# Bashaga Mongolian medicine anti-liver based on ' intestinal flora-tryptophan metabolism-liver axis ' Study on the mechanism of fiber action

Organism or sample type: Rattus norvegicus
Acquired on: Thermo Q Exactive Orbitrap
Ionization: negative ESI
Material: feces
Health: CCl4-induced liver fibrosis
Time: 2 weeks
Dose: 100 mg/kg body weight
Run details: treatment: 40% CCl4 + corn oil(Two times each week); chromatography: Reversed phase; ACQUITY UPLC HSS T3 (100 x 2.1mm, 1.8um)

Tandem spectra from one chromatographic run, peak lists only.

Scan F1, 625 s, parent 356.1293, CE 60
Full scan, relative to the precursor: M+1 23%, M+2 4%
181.9287[4]; 118.1387[4]; 116.9798[4]; 100.9244[7]; 99.9243[100]; 61.9868[27]

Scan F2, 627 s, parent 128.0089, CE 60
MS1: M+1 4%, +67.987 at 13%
92.3443[100]; 92.3393[79]; 90.7531[72]; 79.4126[63]; 78.6488[83]; 56.8745[72]

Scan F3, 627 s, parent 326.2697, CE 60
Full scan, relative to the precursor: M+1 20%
116.9272[100]; 115.9190[16]; 100.9321[3]; 99.9243[82]; 88.0387[9]

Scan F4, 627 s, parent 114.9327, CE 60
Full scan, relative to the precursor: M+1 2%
99.9243[100]; 97.9298[8]

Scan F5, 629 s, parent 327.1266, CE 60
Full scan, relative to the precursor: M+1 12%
116.9271[100]; 115.9191[8]; 100.9243[4]; 99.9243[89]; 88.0387[5]; 68.9549[4]; 61.0150[3]

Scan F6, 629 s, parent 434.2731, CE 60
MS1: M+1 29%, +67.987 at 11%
266.2968[21]; 177.0306[16]; 108.0439[100]; 107.0357[18]; 105.1385[17]; 68.9528[15]; 51.0593[13]

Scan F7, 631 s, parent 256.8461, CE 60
117.9275[7]; 116.9269[68]; 99.9242[100]; 90.8998[7]; 81.0599[6]; 63.9324[6]

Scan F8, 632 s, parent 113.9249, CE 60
113.9247[15]; 97.9298[100]

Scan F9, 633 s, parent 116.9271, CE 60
116.9271[12]; 100.9245[15]; 99.9244[100]

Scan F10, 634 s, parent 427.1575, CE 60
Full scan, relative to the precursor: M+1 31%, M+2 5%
116.9271[40]; 115.9193[41]; 100.9321[8]; 100.9245[4]; 99.9243[100]

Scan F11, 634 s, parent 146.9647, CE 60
61.9869[100]

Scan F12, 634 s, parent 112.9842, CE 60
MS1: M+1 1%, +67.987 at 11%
97.9299[100]

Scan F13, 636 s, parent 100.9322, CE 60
100.9594[2]; 100.9321[7]; 100.9244[9]; 99.9243[100]

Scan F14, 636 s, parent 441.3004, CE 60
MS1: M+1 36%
221.0716[99]; 192.8046[100]; 122.9360[98]; 68.0927[82]; 51.9827[73]

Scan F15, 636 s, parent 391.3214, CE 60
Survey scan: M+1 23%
391.3227[40]; 132.9023[29]; 122.0361[26]; 89.0657[21]; 81.0329[100]; 59.0881[19]

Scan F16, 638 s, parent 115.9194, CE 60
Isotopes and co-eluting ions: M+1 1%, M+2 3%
115.9193[14]; 100.9244[5]; 99.9243[100]

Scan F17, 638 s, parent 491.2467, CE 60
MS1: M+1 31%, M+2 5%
137.0229[6]; 123.0074[5]; 115.9193[16]; 109.0280[4]; 99.9243[100]

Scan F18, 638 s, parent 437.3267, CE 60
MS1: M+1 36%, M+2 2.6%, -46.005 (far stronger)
378.7906[67]; 288.7258[79]; 268.0538[62]; 228.1430[69]; 152.8256[65]; 116.9270[100]; 99.9239[94]; 61.9869[79]

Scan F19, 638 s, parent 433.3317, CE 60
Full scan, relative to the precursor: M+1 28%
343.9716[90]; 280.9761[95]; 207.9093[100]; 74.9392[83]

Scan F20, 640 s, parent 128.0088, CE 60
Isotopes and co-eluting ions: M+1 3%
128.0084[60]; 100.4228[47]; 92.3421[100]; 84.8179[40]; 55.9588[40]

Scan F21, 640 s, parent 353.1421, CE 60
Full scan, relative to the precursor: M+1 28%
264.2153[4]; 143.1482[3]; 117.9272[3]; 116.9271[93]; 115.9192[7]; 100.9241[6]; 99.9243[100]

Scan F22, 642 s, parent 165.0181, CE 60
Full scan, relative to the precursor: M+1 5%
133.7714[100]; 124.3202[98]; 112.6353[94]; 108.8960[96]; 100.6044[99]; 85.4503[100]; 57.2313[86]; 53.8803[91]

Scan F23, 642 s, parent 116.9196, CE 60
100.9244[15]; 99.9243[100]

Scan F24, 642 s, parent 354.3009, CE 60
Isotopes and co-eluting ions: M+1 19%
302.1934[8]; 232.9654[7]; 130.0859[39]; 117.9271[38]; 116.9270[74]; 100.9243[10]; 99.9244[100]

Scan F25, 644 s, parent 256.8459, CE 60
124.8540[8]; 116.9270[57]; 110.1351[7]; 99.9242[100]; 61.9867[9]

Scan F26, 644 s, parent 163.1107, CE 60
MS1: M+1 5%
124.1218[22]; 116.9196[36]; 91.0173[24]; 61.9867[100]; 54.9576[20]

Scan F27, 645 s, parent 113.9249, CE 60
113.9248[17]; 97.9298[100]

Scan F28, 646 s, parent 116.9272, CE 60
116.9271[10]; 100.9244[14]; 99.9243[100]

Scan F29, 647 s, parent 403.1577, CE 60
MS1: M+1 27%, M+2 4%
116.9271[41]; 115.9194[14]; 100.9245[7]; 99.9243[100]

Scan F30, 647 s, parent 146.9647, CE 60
61.9869[100]

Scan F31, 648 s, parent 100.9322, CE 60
100.9595[1]; 100.9321[8]; 100.9245[9]; 99.9243[100]

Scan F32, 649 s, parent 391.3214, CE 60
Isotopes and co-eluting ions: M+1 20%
294.9145[94]; 286.8130[85]; 285.7898[100]; 222.0155[91]; 205.9674[87]

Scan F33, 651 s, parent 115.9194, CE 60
115.9193[8]; 100.9245[5]; 99.9243[100]

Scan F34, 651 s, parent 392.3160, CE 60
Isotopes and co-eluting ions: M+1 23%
382.0262[24]; 236.1246[28]; 145.7402[31]; 135.7655[25]; 120.4021[23]; 109.6279[23]; 97.7530[30]; 95.2648[24]; 94.8885[21]; 92.3457[44]; 92.3403[100]; 82.6086[21]; 56.2153[20]

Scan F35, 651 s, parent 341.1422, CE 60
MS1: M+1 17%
164.1154[9]; 163.1117[6]; 117.9271[6]; 116.9271[100]; 115.9193[19]; 100.9322[5]; 100.9248[4]; 99.9243[79]

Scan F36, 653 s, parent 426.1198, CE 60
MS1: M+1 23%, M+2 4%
117.9276[4]; 116.9271[100]; 115.9193[16]; 102.0139[4]; 100.9317[5]; 99.9243[72]; 79.9198[3]; 75.8977[4]; 61.9868[7]; 53.9508[3]

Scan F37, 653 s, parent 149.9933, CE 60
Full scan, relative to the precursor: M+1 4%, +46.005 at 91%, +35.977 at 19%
128.0663[22]; 120.1533[22]; 118.8984[100]; 54.0167[20]

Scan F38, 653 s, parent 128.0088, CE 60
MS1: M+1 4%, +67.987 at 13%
68.8944[100]; 60.4478[94]; 57.1349[92]

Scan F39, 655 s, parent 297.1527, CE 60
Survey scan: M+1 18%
249.1650[5]; 228.0904[6]; 184.0146[6]; 183.0111[100]; 119.0489[46]; 115.9194[6]; 79.9559[23]; 61.9898[4]; 61.9870[6]

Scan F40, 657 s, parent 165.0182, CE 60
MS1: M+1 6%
160.8829[49]; 141.0721[46]; 139.3314[41]; 92.3429[100]; 81.4152[47]; 77.0562[46]; 57.6499[41]; 56.1588[37]; 51.7250[41]

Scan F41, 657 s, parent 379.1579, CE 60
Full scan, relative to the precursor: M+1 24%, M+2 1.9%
117.9275[5]; 116.9271[88]; 115.9193[17]; 100.9321[6]; 100.9244[7]; 99.9243[100]

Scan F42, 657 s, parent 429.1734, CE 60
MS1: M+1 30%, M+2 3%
116.9272[60]; 115.9191[19]; 100.9319[4]; 100.9246[3]; 99.9244[100]

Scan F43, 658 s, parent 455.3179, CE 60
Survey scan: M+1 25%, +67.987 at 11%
366.1449[77]; 348.6718[74]; 197.8968[84]; 163.0760[97]; 130.1532[83]; 61.9869[100]

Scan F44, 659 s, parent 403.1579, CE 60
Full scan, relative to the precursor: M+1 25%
146.9956[5]; 116.9271[44]; 115.9193[7]; 99.9243[100]; 68.9790[4]

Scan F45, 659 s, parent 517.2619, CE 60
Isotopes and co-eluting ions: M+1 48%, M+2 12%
429.3318[6]; 350.7923[5]; 179.8418[6]; 120.8984[5]; 116.9269[33]; 115.9194[27]; 99.9243[100]; 94.8608[6]; 63.9150[4]

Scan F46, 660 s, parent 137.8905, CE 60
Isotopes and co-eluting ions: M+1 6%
137.8908[9]; 127.0029[7]; 110.1218[7]; 107.0265[6]; 101.9225[13]; 100.9243[47]; 99.9244[100]; 93.0331[42]

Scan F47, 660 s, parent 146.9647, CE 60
61.9869[100]

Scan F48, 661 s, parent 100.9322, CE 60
100.9321[100]; 83.9295[6]

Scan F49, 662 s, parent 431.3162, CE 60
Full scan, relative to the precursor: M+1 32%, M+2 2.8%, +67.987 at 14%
429.0797[12]; 310.0905[12]; 201.7930[11]; 135.0437[100]; 122.0361[23]; 107.0488[90]; 99.9244[18]; 90.0006[12]; 64.9693[10]

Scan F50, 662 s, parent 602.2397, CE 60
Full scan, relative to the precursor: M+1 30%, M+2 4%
385.3194[23]; 297.3389[17]; 116.9267[40]; 115.9190[23]; 99.9243[100]; 77.9508[16]; 61.9868[38]

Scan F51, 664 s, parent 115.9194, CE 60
115.9193[11]; 100.9245[7]; 99.9243[100]

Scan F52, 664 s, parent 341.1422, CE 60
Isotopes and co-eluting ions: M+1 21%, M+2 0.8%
117.9272[7]; 116.9271[100]; 115.9193[16]; 100.9318[6]; 100.9247[4]; 99.9243[90]

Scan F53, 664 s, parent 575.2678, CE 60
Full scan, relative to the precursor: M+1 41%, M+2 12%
116.9270[28]; 115.9193[30]; 99.9243[100]; 95.8540[5]; 61.9870[6]; 61.9270[4]

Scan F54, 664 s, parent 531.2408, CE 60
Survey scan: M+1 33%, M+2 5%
115.9191[16]; 99.9243[100]; 96.9583[12]; 83.0376[11]

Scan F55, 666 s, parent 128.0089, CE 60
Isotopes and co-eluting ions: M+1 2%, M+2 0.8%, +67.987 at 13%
126.3090[23]; 125.3177[22]; 117.7987[18]; 115.4632[21]; 99.9241[32]; 93.5055[20]; 92.3435[100]; 79.6413[17]; 65.9212[21]; 63.7892[17]

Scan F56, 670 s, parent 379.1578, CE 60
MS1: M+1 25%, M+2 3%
117.9270[9]; 116.9271[85]; 115.9193[17]; 100.9316[3]; 100.9245[5]; 99.9243[100]

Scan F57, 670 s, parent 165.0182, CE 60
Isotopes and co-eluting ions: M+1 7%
95.7162[76]; 94.4936[82]; 85.8750[87]; 72.2051[91]; 70.4455[67]; 69.4545[72]; 61.9869[100]; 56.9558[85]

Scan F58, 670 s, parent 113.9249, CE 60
113.9248[21]; 97.9298[100]

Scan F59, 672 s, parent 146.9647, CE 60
61.9869[100]

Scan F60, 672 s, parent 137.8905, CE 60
137.8904[12]; 111.0571[4]; 101.9227[10]; 100.9241[40]; 99.9244[100]; 93.0331[42]; 65.0380[5]

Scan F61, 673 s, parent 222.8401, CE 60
111.9628[6]; 104.1883[7]; 99.9242[100]; 96.2469[5]; 92.3447[7]; 87.7585[5]; 79.8665[6]

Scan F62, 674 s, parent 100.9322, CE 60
100.9321[100]; 83.9292[7]

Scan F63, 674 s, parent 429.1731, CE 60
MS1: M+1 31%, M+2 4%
262.1395[6]; 234.1070[6]; 116.9271[37]; 115.9192[23]; 99.9244[100]; 64.8854[5]

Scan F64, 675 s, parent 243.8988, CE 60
99.9243[3]; 61.9869[100]

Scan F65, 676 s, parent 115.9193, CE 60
115.9193[10]; 100.9244[7]; 99.9243[100]

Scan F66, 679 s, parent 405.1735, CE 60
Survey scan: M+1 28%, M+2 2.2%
304.2706[5]; 164.9253[5]; 143.9135[5]; 116.9272[86]; 115.9191[9]; 99.9243[100]; 61.9870[6]

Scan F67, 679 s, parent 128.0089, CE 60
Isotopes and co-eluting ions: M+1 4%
85.1921[100]; 78.5717[85]; 77.3374[81]; 70.4440[90]; 69.6375[85]; 61.5359[76]

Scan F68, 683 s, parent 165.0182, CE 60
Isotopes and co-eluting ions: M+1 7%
77.0812[75]; 66.0082[81]; 61.9867[100]; 52.9003[67]

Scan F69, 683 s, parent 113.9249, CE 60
113.9248[21]; 97.9299[100]

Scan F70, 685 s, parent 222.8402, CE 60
177.5972[6]; 174.6800[8]; 139.9042[6]; 99.9244[100]; 92.3415[8]; 69.9280[5]; 54.2426[5]; 52.5923[5]; 50.8610[4]

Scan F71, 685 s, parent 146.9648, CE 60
61.9869[100]

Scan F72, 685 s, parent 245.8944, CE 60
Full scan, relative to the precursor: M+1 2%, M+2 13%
226.7183[4]; 151.4536[4]; 137.3102[3]; 126.2029[3]; 101.0523[4]; 92.3425[8]; 61.9869[100]

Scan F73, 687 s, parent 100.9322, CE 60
100.9321[100]; 95.5884[22]; 92.3429[21]; 89.7825[20]; 81.3745[19]; 69.5743[22]; 59.5641[19]; 55.6232[17]; 52.6899[19]

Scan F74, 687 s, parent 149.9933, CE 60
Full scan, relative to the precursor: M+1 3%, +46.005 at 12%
142.3860[21]; 124.2902[26]; 118.8983[100]; 105.5873[24]; 103.2633[23]; 92.3428[53]; 76.2623[21]; 73.2121[20]; 69.7641[21]; 63.8153[21]; 57.7617[21]; 53.6166[19]
